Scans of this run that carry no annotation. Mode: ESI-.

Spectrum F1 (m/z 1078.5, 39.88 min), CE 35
1032.2 999

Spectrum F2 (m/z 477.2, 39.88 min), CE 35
160.9 198
287.9 62
290.9 547
315.1 601
316.1 88
336.7 115
385.6 77
388.0 999
408.0 78
408.8 140
409.8 66
420.8 81
429.8 75
431.3 103
432.0 517
433.0 74
457.8 70
459.2 65

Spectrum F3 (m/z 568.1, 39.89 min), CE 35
207.0 179
304.1 229
347.8 999
348.8 70
431.8 41
477.2 56
511.0 48
521.4 56
551.2 46

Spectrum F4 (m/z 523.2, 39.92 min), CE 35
464.7 76
466.7 82
477.1 999

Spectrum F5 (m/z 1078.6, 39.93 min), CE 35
1032.2 999

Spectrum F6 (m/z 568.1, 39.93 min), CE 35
207.1 166
304.0 159
347.9 999
348.7 58
477.1 68
498.7 47
500.9 56
508.8 46
521.6 137
523.0 42

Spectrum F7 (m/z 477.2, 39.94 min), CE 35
161.0 227
291.0 554
315.1 387
316.0 121
349.1 90
354.2 59
380.1 57
386.0 99
388.1 999
389.2 60
408.0 78
408.8 111
409.8 126
420.8 204
429.8 93
430.7 85
431.9 439
434.2 64

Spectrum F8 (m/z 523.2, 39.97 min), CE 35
464.9 104
466.0 43
466.9 174
477.1 999

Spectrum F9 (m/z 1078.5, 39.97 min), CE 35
1032.2 999

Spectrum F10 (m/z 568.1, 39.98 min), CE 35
206.9 183
304.1 129
347.8 999
348.9 49
500.9 97
521.5 96
522.6 53
523.8 78
549.0 43

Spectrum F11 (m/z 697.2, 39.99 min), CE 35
207.1 187
219.0 202
347.9 899
537.9 384
593.0 999
594.0 240
599.3 611
600.4 227
601.2 270
618.9 349
620.0 290
638.8 257
640.6 393
649.9 174
651.4 114
653.1 230
654.1 178
678.0 181

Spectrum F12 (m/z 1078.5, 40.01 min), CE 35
1031.6 65
1032.3 999

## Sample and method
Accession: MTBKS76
